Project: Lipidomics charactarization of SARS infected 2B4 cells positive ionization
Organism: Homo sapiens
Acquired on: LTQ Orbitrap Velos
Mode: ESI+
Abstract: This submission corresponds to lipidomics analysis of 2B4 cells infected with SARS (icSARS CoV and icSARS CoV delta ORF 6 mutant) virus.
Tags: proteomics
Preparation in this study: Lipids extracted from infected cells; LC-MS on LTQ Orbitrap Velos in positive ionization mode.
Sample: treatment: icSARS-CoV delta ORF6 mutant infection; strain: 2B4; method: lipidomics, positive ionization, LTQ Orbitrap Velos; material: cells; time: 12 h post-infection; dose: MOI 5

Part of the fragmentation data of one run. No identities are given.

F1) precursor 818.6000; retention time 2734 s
peak_list = [(184.0103,999),(508.4529,25),(550.3303,111),(552.4504,21),(633.6126,156),(677.5718,321),(758.5580,79),(759.5360,140),(760.5549,16),(774.5965,10),(800.7230,17)]

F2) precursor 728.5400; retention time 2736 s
peak_list = [(266.2453,12),(267.2459,13),(363.2787,147),(364.2540,825),(365.2442,999),(366.2410,413),(367.2561,12),(390.2592,23),(391.2664,26),(392.3267,16),(586.6808,12),(587.5591,109),(669.5168,72),(710.5712,256),(711.5892,11)]

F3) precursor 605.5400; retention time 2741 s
peak_list = [(135.0515,99),(137.0491,62),(149.0927,53),(151.0790,67),(165.1208,59),(247.2298,227),(248.2468,54),(249.2780,73),(265.2247,999),(266.2290,476),(267.2299,432),(321.2332,207),(322.2990,82),(323.3006,57),(341.3505,79),(531.5544,242),(549.3381,241),(587.5056,64)]

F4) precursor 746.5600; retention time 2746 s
peak_list = [(184.0122,502),(184.9601,33),(603.5733,84),(604.6189,140),(605.5670,999),(606.3383,38),(703.4941,46)]

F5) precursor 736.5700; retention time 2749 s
peak_list = [(124.9990,11),(184.0719,999),(185.0755,254),(186.0763,108)]

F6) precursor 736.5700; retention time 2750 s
peak_list = [(184.0231,999),(185.0080,311),(186.0359,148),(359.3390,16),(376.3033,15),(378.2502,51),(497.3443,10),(693.5332,27),(718.5820,28),(719.5600,10)]

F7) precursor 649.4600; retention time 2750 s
peak_list = [(93.0690,12),(95.0850,11),(117.0692,10),(222.2729,11),(246.2823,13),(258.2884,12),(270.2058,13),(436.0483,11),(480.2736,31),(481.2358,42),(481.2921,35),(495.2633,35),(518.9263,13),(535.3315,61),(536.3336,500),(537.3379,999),(592.4051,57),(593.4010,235)]

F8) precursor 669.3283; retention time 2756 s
peak_list = [(277.3245,75),(283.2551,17),(295.2612,742),(311.2679,19),(312.3149,15),(339.9763,226),(544.5552,21),(545.5442,23),(557.4105,38),(595.4369,11),(613.4364,445),(650.7863,37),(652.2438,999)]

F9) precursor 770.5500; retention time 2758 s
peak_list = [(184.0468,151),(627.6039,85),(628.6508,178),(629.5690,999),(630.3350,33)]

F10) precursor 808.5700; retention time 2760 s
peak_list = [(184.0451,999),(185.0296,30),(496.3549,12),(625.5477,108),(652.6462,18),(653.6164,46),(667.5983,12),(748.6406,20),(749.5575,589),(750.2731,22),(764.5641,13)]

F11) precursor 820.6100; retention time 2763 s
peak_list = [(184.0294,999),(184.9771,106),(186.0267,19),(506.4603,14),(508.4753,20),(509.4384,13),(550.2950,19),(551.3613,41),(552.3901,25),(554.4737,49),(679.6331,492),(760.7122,14),(761.5366,19)]

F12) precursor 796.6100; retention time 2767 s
peak_list = [(184.0267,872),(184.9896,55),(186.0174,14),(613.6720,19),(653.5950,72),(654.6036,142),(655.5854,999),(656.2249,36),(737.5231,114)]

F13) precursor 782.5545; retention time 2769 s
peak_list = [(184.0469,999),(496.3767,17),(526.4417,13),(577.5391,14),(599.5283,165),(627.5770,75),(641.5703,50),(723.4982,879),(724.2068,36)]

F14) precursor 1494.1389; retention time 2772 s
peak_list = [(720.6364,30),(732.6929,36),(733.5811,141),(734.6031,945),(735.4886,26),(746.6747,25),(748.6053,154),(759.8862,39),(760.6205,999),(761.6866,132),(762.6961,77),(774.6095,164),(775.6108,39),(776.6900,21),(917.6401,41),(943.6230,89),(944.7819,44),(1435.2703,63)]

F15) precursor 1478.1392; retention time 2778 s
peak_list = [(692.6282,23),(718.6234,999),(719.7139,31),(732.6755,135),(733.6959,25),(734.6390,215),(744.6569,242),(745.7390,33),(746.7914,29),(748.7234,32),(758.7275,57),(760.6593,943),(761.6285,26),(774.6674,139),(786.7937,26),(901.7874,61),(943.7319,75),(1419.1113,77)]

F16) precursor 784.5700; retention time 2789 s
peak_list = [(184.0160,999),(184.9332,64),(599.5045,16),(600.5995,38),(601.5438,25),(628.5545,19),(629.5750,93),(723.5576,21),(724.5333,264),(725.5312,143)]

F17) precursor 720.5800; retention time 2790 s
peak_list = [(184.0347,999),(185.0274,199),(186.0467,78),(280.3073,24),(478.3569,12),(479.3972,26),(480.3759,28),(481.3730,11),(482.3778,10),(578.5697,17),(579.5900,127)]

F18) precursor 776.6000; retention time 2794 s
peak_list = [(184.0483,999),(185.0330,275),(185.9948,86),(385.2755,42),(387.2944,92),(390.2717,248),(391.3958,11),(392.2857,107),(418.3114,25),(577.5767,10),(591.5956,15),(635.5800,21),(758.5646,61)]

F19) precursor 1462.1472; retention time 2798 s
peak_list = [(504.4369,12),(718.6121,924),(732.6904,131),(744.6289,999),(745.5590,15),(758.6152,124),(803.8098,12),(829.8833,12),(842.7952,14),(868.6749,12),(901.6981,76),(927.7236,75),(1403.2058,44)]

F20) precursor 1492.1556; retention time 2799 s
peak_list = [(718.6293,874),(732.6467,400),(744.6440,349),(745.6248,92),(746.6199,163),(747.6234,142),(748.6268,390),(758.6761,74),(759.7521,38),(760.6165,302),(762.7054,80),(774.6320,999),(788.6521,118),(901.7849,48),(927.6871,33),(931.7762,38),(957.8828,57),(1433.2876,114)]

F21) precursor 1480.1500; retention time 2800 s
peak_list = [(718.6086,506),(719.6127,796),(720.6299,602),(732.7535,135),(733.7156,134),(734.6706,339),(735.5715,256),(736.6562,106),(744.6000,98),(745.6078,212),(746.7158,224),(760.6095,580),(761.6049,999),(762.6337,571),(774.6527,160),(775.6769,224),(944.6653,96),(1421.2050,193)]

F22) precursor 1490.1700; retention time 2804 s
peak_list = [(718.5956,48),(719.6821,50),(720.6803,40),(732.6304,24),(744.6265,830),(745.6240,846),(746.6342,999),(747.5934,25),(758.6461,149),(759.6337,122),(760.6663,131),(770.7322,51),(771.7236,88),(772.6491,69),(927.6895,62),(928.7075,59),(929.6747,72),(1431.2513,87)]

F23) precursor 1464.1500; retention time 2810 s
peak_list = [(718.6199,638),(719.6527,509),(720.6292,335),(732.6503,124),(733.6469,76),(734.6047,45),(744.6359,382),(745.6473,591),(746.6636,999),(758.7703,37),(759.6459,76),(760.6465,129),(901.7344,70),(902.7604,36),(903.7590,34),(928.8472,43),(929.7196,47),(1405.1360,83)]

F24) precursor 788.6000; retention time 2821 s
peak_list = [(184.0276,999),(185.0133,237),(186.0193,66),(198.0436,13),(404.2709,12),(523.4542,10),(603.5583,135),(647.5481,12),(729.5209,19),(745.5202,12)]

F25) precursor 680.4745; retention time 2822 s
peak_list = [(184.1158,29),(222.9673,30),(270.2763,21),(325.3409,22),(331.3286,21),(393.4352,31),(495.3638,23),(535.5798,70),(557.7202,52),(567.6402,61),(568.4902,79),(610.5623,31),(620.6808,29),(623.4451,230),(624.4605,999),(662.5845,105),(663.5905,182),(671.3522,25)]

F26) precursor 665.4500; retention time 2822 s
peak_list = [(552.3965,59),(553.3789,132),(607.5792,15),(608.5074,239),(609.4106,999),(610.1514,42)]

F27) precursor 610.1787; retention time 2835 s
peak_list = [(91.0568,141),(149.0436,352),(167.0543,99),(221.0825,496),(239.0930,267),(266.9968,70),(281.0491,239),(285.0075,999),(299.0594,395),(344.9736,155),(355.0669,791),(400.9815,203),(418.9913,139),(440.2042,117),(441.2061,167),(496.2653,82),(497.2675,210),(498.2711,72)]

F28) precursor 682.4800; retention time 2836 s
peak_list = [(264.2568,836),(266.3269,145),(279.3136,99),(283.2549,65),(311.3889,180),(345.2627,296),(396.1714,56),(490.5647,83),(502.5629,999),(504.6811,96),(520.5325,312),(536.6796,666),(547.5075,66),(558.5593,379),(626.5555,219),(664.5490,361),(665.5094,337),(673.8052,365)]

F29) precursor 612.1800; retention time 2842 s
peak_list = [(149.0437,250),(221.0826,325),(222.0835,103),(223.0789,134),(239.0929,175),(281.0491,130),(283.0461,115),(285.0075,442),(286.0077,161),(287.0043,302),(299.0592,210),(301.0564,172),(355.0670,639),(356.0674,370),(357.0646,999),(402.9803,135),(417.0304,98),(420.9893,115)]

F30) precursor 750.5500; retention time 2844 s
peak_list = [(93.0695,53),(95.0848,49),(107.0851,44),(121.1006,48),(133.1006,49),(145.1002,35),(184.0721,999),(185.0758,335),(186.0766,290),(187.0797,62),(266.2819,84),(359.2569,82),(361.2708,110),(364.2589,133),(387.2862,390),(390.2742,75),(392.2882,44),(531.8134,35)]

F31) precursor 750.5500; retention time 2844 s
peak_list = [(183.9945,171),(185.0281,68),(186.0213,59),(266.3141,29),(359.2192,128),(361.2417,167),(364.2128,999),(365.2087,47),(366.2239,19),(386.3441,13),(387.2734,454),(390.2503,700),(391.3077,20),(392.2882,531),(510.3009,16),(609.5307,144),(663.4556,25),(732.5684,327)]

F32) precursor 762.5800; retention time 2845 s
peak_list = [(124.9989,40),(184.0721,999),(185.0757,238),(186.0763,103)]

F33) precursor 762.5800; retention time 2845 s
peak_list = [(184.0205,999),(185.0252,283),(186.0100,105),(378.2774,33),(385.2306,13),(498.4366,10),(577.5567,44)]

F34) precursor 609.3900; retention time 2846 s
peak_list = [(384.1419,28),(385.1447,25),(439.2002,45),(440.2039,196),(441.2066,236),(495.2623,55),(496.2658,445),(497.2687,999),(552.3260,45),(553.3307,177)]

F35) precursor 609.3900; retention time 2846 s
peak_list = [(281.0013,14),(355.0557,256),(371.0622,14),(496.2930,42),(497.2867,92),(551.4840,14),(552.3880,230),(553.3385,999),(554.0260,37),(577.1044,15)]

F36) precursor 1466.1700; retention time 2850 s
peak_list = [(718.6736,82),(719.6401,111),(720.6404,900),(721.6379,73),(722.7126,37),(732.6289,20),(733.7421,24),(734.6538,150),(745.6849,46),(746.6615,999),(747.6519,189),(748.6420,134),(760.6583,162),(761.7052,24),(762.6593,21),(903.6921,66),(929.7242,78),(1407.1630,80)]

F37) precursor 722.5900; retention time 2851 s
peak_list = [(104.1063,12),(124.9990,19),(184.0721,999),(185.0757,266),(186.0764,116)]

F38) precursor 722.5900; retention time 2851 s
peak_list = [(184.0178,999),(184.9999,303),(186.0204,111),(364.2507,13),(663.4890,131),(679.6037,14)]

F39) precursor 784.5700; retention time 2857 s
peak_list = [(184.0419,999),(185.0463,55),(496.3975,10),(599.5620,13),(600.5836,34),(601.5636,19),(628.6093,33),(629.5989,93),(643.6160,32),(659.6856,12),(660.5821,11),(723.5537,20),(724.5601,220),(725.5408,177)]

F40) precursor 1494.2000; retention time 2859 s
peak_list = [(720.6320,132),(721.7074,51),(722.6101,29),(734.6301,67),(746.6736,606),(747.6543,999),(748.6637,602),(749.8075,22),(760.7421,180),(761.6796,164),(762.6675,110),(772.7507,44),(773.7356,67),(774.7334,115),(929.7485,33),(930.7446,84),(931.7253,72),(1435.1737,94)]

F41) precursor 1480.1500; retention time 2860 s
peak_list = [(718.6493,37),(719.7887,83),(720.6086,999),(721.7115,33),(732.5906,28),(733.7032,38),(734.6143,393),(746.6593,478),(747.7376,67),(748.6512,75),(760.6011,808),(761.6130,93),(762.6418,58),(774.6333,167),(903.7915,26),(917.7600,31),(943.6981,94),(1421.1816,77)]

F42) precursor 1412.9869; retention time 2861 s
peak_list = [(665.8600,178),(691.7075,49),(720.5056,131),(721.8376,999),(735.5356,262),(736.3065,176),(903.7107,180),(1047.8524,97),(1350.8918,95)]

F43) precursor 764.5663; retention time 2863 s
peak_list = [(184.0222,497),(184.9827,154),(186.0327,150),(280.3270,35),(359.3500,27),(361.3267,34),(373.3712,32),(378.2710,999),(379.3733,35),(387.2895,447),(392.2578,167),(404.3320,143),(406.3268,72),(579.6956,108),(623.5352,539),(663.5320,149),(705.5972,36),(746.6240,185)]

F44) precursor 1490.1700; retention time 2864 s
peak_list = [(718.6047,88),(720.6190,100),(732.7268,22),(734.7307,13),(744.6425,615),(745.7528,50),(746.6592,999),(747.6376,23),(758.6276,126),(760.6619,121),(770.6719,67),(772.6742,181),(784.7420,14),(786.7632,22),(901.6547,11),(927.7194,78),(929.7252,51),(1431.1772,68)]

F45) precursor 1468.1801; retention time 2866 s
peak_list = [(720.6418,587),(721.6492,868),(722.6451,469),(734.6492,99),(735.6542,140),(736.6689,88),(746.6507,539),(747.6633,999),(748.6578,603),(749.6697,49),(760.6603,78),(761.6746,154),(762.7275,102),(904.7240,59),(905.7814,52),(930.7866,83),(931.8060,61),(1409.2468,115)]

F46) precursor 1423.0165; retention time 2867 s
peak_list = [(664.7100,58),(703.7354,438),(704.6461,38),(705.5889,188),(717.4384,52),(718.6922,174),(719.5607,103),(720.7167,999),(734.6876,171),(862.7375,48),(885.8242,56),(901.6885,140),(903.8259,811),(904.6001,103),(905.2002,43),(930.7980,49),(1364.2802,116),(1406.1976,91)]

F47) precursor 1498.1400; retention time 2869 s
peak_list = [(722.6768,327),(723.6003,221),(735.7769,190),(737.5592,366),(746.5029,322),(747.6627,245),(748.6665,276),(749.6287,746),(750.9353,999),(751.7107,341),(762.8669,618),(763.8483,231),(764.6204,331),(777.6992,404),(792.6785,480),(794.5885,613),(795.7100,301),(1439.1841,233)]

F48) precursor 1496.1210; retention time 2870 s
peak_list = [(720.7770,162),(721.6223,224),(722.6643,185),(734.6071,100),(735.6010,136),(746.6564,225),(747.6552,736),(748.6345,999),(749.6661,543),(750.6666,275),(760.7096,126),(761.6454,219),(762.7094,225),(774.6635,119),(775.6708,253),(776.6322,127),(932.8147,109),(1437.2715,151)]

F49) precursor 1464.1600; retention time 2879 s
peak_list = [(718.6019,617),(719.5930,29),(720.6187,541),(732.6368,122),(734.6221,54),(744.6006,385),(745.7953,35),(746.6368,999),(747.6345,28),(748.6694,13),(758.6599,64),(760.6355,117),(761.6461,13),(901.7008,69),(903.7478,23),(927.7305,44),(929.7275,54),(1405.1421,80)]

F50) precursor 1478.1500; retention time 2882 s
peak_list = [(706.6576,41),(718.5948,710),(719.5608,32),(720.6309,338),(732.5999,665),(734.5991,150),(744.5874,120),(746.6113,999),(747.5131,54),(758.6017,269),(760.5911,901),(772.6327,114),(774.6569,107),(915.7603,70),(929.6233,43),(941.6398,38),(943.7050,75),(1419.0759,122)]

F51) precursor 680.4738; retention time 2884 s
peak_list = [(141.1214,46),(199.1877,45),(233.2240,46),(313.3298,58),(341.3255,81),(342.3562,76),(423.4826,49),(500.5889,102),(522.6535,61),(583.5906,167),(606.3773,95),(608.8304,83),(609.7993,360),(623.8308,82),(624.5541,494),(627.4083,136),(662.4773,850),(663.5711,999)]

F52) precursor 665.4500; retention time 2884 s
peak_list = [(552.3730,57),(553.3617,126),(607.6616,13),(608.4594,210),(609.4138,999),(610.1400,37)]

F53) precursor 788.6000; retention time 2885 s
peak_list = [(184.0232,999),(184.9833,185),(186.0034,54),(524.3724,13),(603.5708,195),(647.6389,15),(729.6500,26),(745.5042,14)]

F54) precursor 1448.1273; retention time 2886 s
peak_list = [(700.4880,169),(704.8009,139),(706.5351,95),(718.6390,255),(744.6945,999),(745.6588,756),(746.7040,553),(747.6239,182),(761.7047,226),(804.7986,185),(870.5859,184),(871.7234,231),(884.5907,396),(885.7678,168),(887.6000,148),(927.9797,159),(928.7452,89),(929.8257,231)]

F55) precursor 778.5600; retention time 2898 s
peak_list = [(361.2825,28),(364.2617,384),(385.2963,188),(386.2822,361),(387.2984,327),(389.3317,304),(390.2881,839),(391.2925,30),(392.3099,889),(393.3002,999),(394.2989,537),(415.3221,216),(418.3046,145),(636.9463,30),(637.5967,957),(759.6146,41),(760.6031,514),(761.2825,24)]

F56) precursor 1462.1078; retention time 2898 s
peak_list = [(716.5990,263),(718.6122,999),(719.5292,68),(720.6184,145),(730.6671,128),(732.7858,80),(734.7617,83),(742.7155,223),(744.7308,956),(746.7323,583),(758.8207,83),(760.5765,72),(770.6544,86),(772.7969,81),(899.7618,78),(901.7751,55),(927.7858,57),(1403.1411,98)]

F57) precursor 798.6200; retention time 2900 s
peak_list = [(184.0231,999),(185.0263,172),(185.9934,44),(414.2974,11),(511.4934,10),(657.5990,60),(664.5586,19),(675.6441,20),(738.5500,14),(739.5270,31),(755.5498,229)]

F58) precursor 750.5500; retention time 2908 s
peak_list = [(184.0615,173),(185.0425,74),(186.1028,56),(187.1383,16),(266.3240,26),(359.2822,134),(361.2919,191),(364.2652,999),(365.2853,54),(366.3152,24),(386.3799,16),(387.3369,482),(390.3107,744),(392.3381,454),(412.2770,25),(609.5862,172),(707.5744,272),(732.6169,342)]

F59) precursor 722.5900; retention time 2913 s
peak_list = [(104.1065,11),(124.9989,35),(184.0720,999),(185.0755,267),(186.0763,111)]

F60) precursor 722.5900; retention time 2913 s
peak_list = [(184.0172,999),(185.0072,300),(185.9846,120),(359.2376,23),(364.2358,77),(607.4207,12),(663.4730,204),(704.5253,18),(705.5632,15)]

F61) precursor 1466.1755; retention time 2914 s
peak_list = [(706.5935,31),(718.6675,20),(719.6860,50),(720.6670,918),(721.6111,47),(722.5869,17),(732.6498,16),(734.6838,160),(745.6864,28),(746.6761,999),(747.6588,62),(748.7336,48),(760.6891,170),(761.7623,21),(831.8341,16),(903.7373,72),(929.7100,88),(1407.2017,72)]

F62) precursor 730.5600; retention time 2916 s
peak_list = [(95.0849,22),(97.1006,25),(109.1003,16),(121.1002,25),(124.9990,13),(135.1161,21),(149.1313,14),(184.0720,999),(266.2818,19),(292.2975,24),(293.3007,40),(294.3042,18),(339.2868,251),(340.2902,391),(341.2928,220),(390.2732,50),(391.2768,69),(392.2798,49)]

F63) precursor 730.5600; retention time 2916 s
peak_list = [(184.0231,183),(293.2992,10),(339.2854,136),(340.2779,223),(341.2946,124),(390.2863,607),(391.2787,999),(392.2668,642),(392.9107,31),(561.5726,20),(589.5862,250),(712.5886,287)]

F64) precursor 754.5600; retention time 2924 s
peak_list = [(294.3154,13),(295.3153,17),(361.2683,152),(362.2723,262),(363.2779,162),(364.2581,35),(365.2771,51),(366.3176,22),(389.3119,12),(390.2910,37),(391.3573,21),(392.3101,619),(393.2955,999),(394.2783,569),(394.8795,26),(613.5980,508),(695.5125,41),(736.6053,323)]

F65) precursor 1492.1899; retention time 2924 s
peak_list = [(720.7173,79),(721.6234,12),(732.6001,86),(734.6737,23),(744.6713,22),(745.8324,37),(746.6636,999),(747.6758,61),(748.7593,24),(758.6606,13),(760.6680,231),(772.6104,132),(773.6100,13),(774.7023,35),(786.7815,17),(870.6895,15),(929.8063,88),(1433.2834,49)]

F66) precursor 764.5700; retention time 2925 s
peak_list = [(93.0694,15),(95.0851,17),(102.1270,36),(119.0848,16),(124.9992,44),(184.0719,999),(185.0756,228),(186.0763,196),(187.0799,46),(280.2978,29)]

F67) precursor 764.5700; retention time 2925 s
peak_list = [(184.0043,577),(185.0099,196),(186.0191,117),(187.0520,27),(280.3449,26),(359.2213,70),(361.2460,21),(378.2597,999),(379.2061,35),(387.2662,388),(392.3119,50),(404.2739,84),(406.3066,337),(579.5432,96),(609.6158,19),(623.5522,543),(705.6125,20),(746.5800,231)]

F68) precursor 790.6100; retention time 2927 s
peak_list = [(184.0155,518),(185.0213,125),(186.0330,42),(385.3370,16),(404.3196,12),(406.4172,57),(550.4932,12),(591.6555,15),(605.5986,999),(635.6520,13),(649.5652,175),(650.5460,13),(731.5797,32),(747.6097,59),(772.5068,15)]

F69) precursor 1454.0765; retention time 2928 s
peak_list = [(706.6296,58),(707.5748,111),(708.5692,61),(719.5013,101),(720.5924,999),(721.6331,172),(722.7337,53),(732.6713,29),(733.5492,116),(734.5713,799),(735.6285,52),(746.7470,79),(747.7594,87),(748.6336,204),(749.7172,27),(762.7067,27),(917.6167,106),(1395.1599,107)]

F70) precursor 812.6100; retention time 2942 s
peak_list = [(184.0203,999),(185.0258,42),(186.0661,10),(524.3646,18),(528.3821,11),(627.5643,247),(628.5962,14),(751.5848,10),(752.5624,101),(753.5689,48),(794.6531,14)]

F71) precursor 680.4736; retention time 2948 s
peak_list = [(184.0410,62),(185.0857,51),(311.3080,46),(395.3285,64),(441.3890,50),(481.5340,42),(538.6339,48),(539.6507,438),(568.4482,57),(583.4719,75),(606.5668,126),(623.4275,98),(624.4717,999),(645.6846,55),(650.2350,77),(662.5319,365),(663.5024,208),(672.0465,91)]

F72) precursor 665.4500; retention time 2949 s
peak_list = [(552.3744,57),(553.3845,129),(607.5590,12),(608.4888,211),(609.4209,999),(610.1358,43)]

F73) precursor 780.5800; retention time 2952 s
peak_list = [(184.0024,74),(294.2455,16),(295.2704,21),(387.2851,230),(388.2890,423),(389.2881,268),(392.2926,713),(393.2802,999),(394.2755,494),(418.3048,40),(419.3050,67),(420.2930,40),(611.5588,33),(638.5840,31),(639.5939,260),(721.5054,44),(761.5967,84),(762.5917,314)]

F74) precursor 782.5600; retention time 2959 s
peak_list = [(184.0670,999),(388.2968,24),(389.3167,38),(390.3530,29),(392.2934,30),(393.3105,68),(394.3126,90),(395.3260,58),(599.5566,141),(613.6302,28),(627.5956,189),(640.7989,24),(641.6093,574),(642.2486,27),(722.7177,36),(723.5638,746),(763.6647,24),(764.6201,36)]
